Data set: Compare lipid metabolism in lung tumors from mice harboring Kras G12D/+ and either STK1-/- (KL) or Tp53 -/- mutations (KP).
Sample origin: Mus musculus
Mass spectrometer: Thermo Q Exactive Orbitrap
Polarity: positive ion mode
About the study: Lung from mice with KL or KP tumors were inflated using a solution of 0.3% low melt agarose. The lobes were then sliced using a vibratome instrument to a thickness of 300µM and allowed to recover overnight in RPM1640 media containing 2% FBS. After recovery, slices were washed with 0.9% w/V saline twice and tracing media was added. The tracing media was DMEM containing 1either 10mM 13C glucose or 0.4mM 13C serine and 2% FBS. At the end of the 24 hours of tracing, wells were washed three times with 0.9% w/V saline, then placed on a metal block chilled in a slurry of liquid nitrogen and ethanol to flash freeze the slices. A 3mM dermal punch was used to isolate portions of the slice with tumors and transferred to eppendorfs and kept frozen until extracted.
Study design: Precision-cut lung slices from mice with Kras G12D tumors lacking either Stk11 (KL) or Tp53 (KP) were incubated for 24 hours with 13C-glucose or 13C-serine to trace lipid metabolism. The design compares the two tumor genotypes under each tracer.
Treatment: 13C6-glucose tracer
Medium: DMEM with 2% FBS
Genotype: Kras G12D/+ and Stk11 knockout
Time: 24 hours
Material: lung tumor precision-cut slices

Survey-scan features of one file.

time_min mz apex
16.14 699.596 1.2e6
16.14 744.593 6.9e6
16.14 727.566 5.9e6
16.15 930.776 6.2e5
16.17 994.330 6.2e5
16.21 576.571 7.5e5
16.23 903.821 3.9e6
16.25 907.772 8.1e5
16.27 871.763 8.0e5
16.28 660.665 6.8e6
16.28 902.817 6.2e6
16.28 700.657 2.7e6
16.29 622.649 6.5e5
16.31 570.524 6.3e6
16.31 553.498 2.7e6
16.32 575.480 6.5e5
16.33 636.665 7.1e6
16.33 640.678 7.3e5
16.44 589.516 4.6e6
16.44 605.490 7.2e5
16.45 874.726 8.3e5
16.51 596.540 1.8e6
16.54 687.623 7.8e5
16.54 688.627 6.2e5
16.55 684.613 1.3e6
16.55 689.630 7.4e5
16.57 601.519 8.3e5
16.57 531.462 7.4e5
16.58 1471.038 6.6e5
16.59 660.614 1.0e6
16.62 551.479 1.0e6
16.63 529.498 6.6e6
16.63 546.524 6.4e6
16.64 931.770 6.3e5
16.66 900.742 1.3e6
16.67 814.446 8.4e5
16.69 713.639 1.3e6
16.71 628.624 6.3e5
16.73 787.655 1.2e6
16.73 908.792 6.5e5
16.75 784.645 7.8e5
16.78 680.692 2.4e6
16.79 686.712 6.3e5
16.82 710.629 1.0e6
16.82 715.646 7.8e5
16.84 572.540 2.2e6
16.84 555.514 1.2e6
16.88 696.650 1.4e6
16.88 573.544 9.0e5
16.89 661.615 1.1e6
16.89 527.480 6.1e5
16.90 522.525 3.2e6
16.90 505.498 1.9e6
16.92 656.619 6.5e5
16.97 770.664 7.2e5
17.01 722.666 1.6e6
17.01 763.655 7.3e5
17.03 760.645 7.5e5
17.04 687.628 6.5e5
17.11 745.675 6.8e5
17.13 739.655 2.6e6
17.13 548.540 2.2e6
17.14 531.513 9.1e5
17.14 743.668 6.1e5
17.17 736.645 1.2e6
17.24 598.577 1.1e6
17.25 746.665 9.8e5
17.39 722.666 1.8e6
17.45 765.671 1.4e6
17.45 762.660 6.2e5
17.47 548.540 7.4e5
17.54 852.802 6.2e5
17.62 1425.392 6.8e5
17.88 813.683 1.6e6
17.89 703.574 1.2e6
17.89 730.538 6.5e5
17.92 815.700 1.1e6
17.93 734.568 5.7e6
17.93 732.553 4.7e6
17.93 706.537 2.9e6
17.93 758.569 2.1e6
17.93 760.584 1.9e6
17.93 782.568 1.8e6
17.93 806.569 1.2e6
17.93 737.579 8.4e5
17.94 718.574 7.5e5
17.94 756.552 7.0e5
17.99 840.574 9.0e5
18.00 812.543 6.9e6
18.00 834.525 1.3e6
18.01 790.558 5.0e6
18.01 858.525 7.3e5
18.03 762.527 2.2e6
18.04 836.543 4.4e6
18.04 813.546 3.3e6
18.04 788.543 2.9e6
18.04 784.511 1.7e6
18.04 810.526 9.0e5
18.04 760.512 7.3e5
18.05 791.562 2.3e6
18.05 808.512 1.1e6
18.05 835.528 6.2e5
18.07 704.522 7.4e5
